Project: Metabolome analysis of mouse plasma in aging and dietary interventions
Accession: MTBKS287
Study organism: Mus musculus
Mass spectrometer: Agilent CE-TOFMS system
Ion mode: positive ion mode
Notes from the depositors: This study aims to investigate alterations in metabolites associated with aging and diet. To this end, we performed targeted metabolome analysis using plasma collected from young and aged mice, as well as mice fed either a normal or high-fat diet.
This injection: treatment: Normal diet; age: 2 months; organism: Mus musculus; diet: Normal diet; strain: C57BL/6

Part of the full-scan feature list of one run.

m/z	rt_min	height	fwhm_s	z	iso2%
101.013	4.71	2.2e3	4	-	-
66.230	4.72	8.1e3	13	-	-
385.291	4.73	2.8e3	100	-	-
87.077	4.74	2.3e3	5	-	-
67.219	4.75	2.9e3	6	-	-
297.239	4.75	2.7e3	5	1	-
107.073	4.76	3.3e3	5	-	-
83.149	4.76	2.5e3	5	-	-
369.302	4.77	4.7e3	69	-	-
66.343	4.78	6.3e3	6	-	-
101.009	4.78	2.5e3	17	-	-
297.246	4.80	2.3e3	5	-	-
66.795	4.81	3.5e3	5	-	-
66.024	4.82	8.7e3	13	-	-
66.249	4.84	7.7e3	6	-	-
153.036	4.84	6.4e3	4	-	-
67.503	4.84	2.3e3	8	-	-
97.173	4.85	3.5e3	7	-	-
87.081	4.85	2.8e3	18	-	-
457.346	4.85	2.6e3	5	-	-
197.229	4.85	2.4e3	26	-	-
129.029	4.86	8.0e3	32	-	-
197.224	4.86	2.5e3	16	-	-
51.105	4.88	2.4e3	19	-	-
107.069	4.90	4.1e3	11	-	-
67.517	4.91	2.2e3	6	-	-
369.302	4.92	4.5e3	35	-	-
164.985	4.93	2.9e3	159	-	-
165.059	4.94	6.7e3	9	-	-
84.960	4.96	2.4e3	51	-	-
87.077	4.96	2.2e3	4	-	-
116.986	4.97	4.8e3	81	-	-
117.006	4.97	2.7e3	5	-	-
68.019	4.98	4.2e3	5	-	-
457.354	4.98	2.9e3	19	-	-
107.073	5.00	3.7e3	19	-	-
297.239	5.00	2.8e3	11	-	-
83.150	5.02	2.5e3	9	-	-
66.029	5.03	8.4e3	3	-	-
66.230	5.04	8.1e3	13	-	-
97.172	5.04	5.5e3	95	-	-
66.794	5.05	3.8e3	7	-	-
165.058	5.08	5.9e3	6	-	-
457.346	5.08	2.7e3	7	-	-
66.889	5.10	3.3e3	5	-	-
135.028	5.10	3.0e3	6	-	-
267.228	5.10	2.8e3	9	-	-
87.080	5.11	2.9e3	35	-	-
297.239	5.11	2.8e3	9	-	-
66.747	5.13	3.8e3	9	-	-
84.073	5.13	2.3e3	7	-	-
67.238	5.14	2.8e3	3	-	-
129.029	5.16	8.2e3	6	-	-
197.224	5.16	2.5e3	5	-	-
135.028	5.21	3.0e3	13	-	-
67.257	5.21	2.7e3	5	-	-
67.026	5.23	3.2e3	7	-	-
83.150	5.23	2.6e3	9	-	-
153.031	5.24	6.7e3	21	-	-
66.024	5.25	8.5e3	7	-	-
182.033	5.25	3.5e3	319	-	-
117.010	5.25	2.7e3	15	-	-
122.059	5.25	2.3e3	94	-	-
101.009	5.26	2.3e3	22	-	-
162.991	5.27	3.8e3	26	-	-
68.070	5.27	2.6e3	6	-	-
66.757	5.30	3.9e3	7	-	-
67.507	5.33	2.3e3	5	-	-
153.035	5.34	6.1e3	6	-	-
66.974	5.35	3.2e3	6	-	-
117.010	5.36	2.3e3	4	-	-
377.330	5.37	3.2e3	88	-	-
65.968	5.38	9.0e3	10	-	-
107.069	5.38	4.0e3	77	1	-
66.747	5.38	3.9e3	4	-	-
67.266	5.38	2.7e3	15	-	-
64.016	5.41	2.9e3	35	-	-
297.246	5.41	2.4e3	11	-	-
67.418	5.43	2.3e3	11	-	-
93.054	5.44	5.2e3	26	-	-
151.095	5.45	4.7e3	357	-	-
68.021	5.46	3.8e3	11	-	-
165.063	5.47	6.3e3	47	-	-
66.230	5.48	8.2e3	12	-	-
67.413	5.48	2.4e3	10	-	-
197.224	5.50	2.3e3	7	-	-
129.029	5.52	7.9e3	19	-	-
64.980	5.52	2.6e3	5	-	-
117.010	5.53	2.4e3	9	-	-
66.936	5.54	3.5e3	5	-	-
377.330	5.54	2.9e3	25	-	-
135.028	5.54	2.8e3	6	-	-
101.009	5.54	2.4e3	21	-	-
457.346	5.55	2.8e3	6	-	-
84.960	5.56	2.3e3	45	-	-
68.072	5.57	2.6e3	9	-	-
66.658	5.60	4.2e3	5	-	-
64.018	5.60	2.8e3	15	-	-
162.996	5.62	3.1e3	5	-	-
51.105	5.62	2.3e3	24	-	-
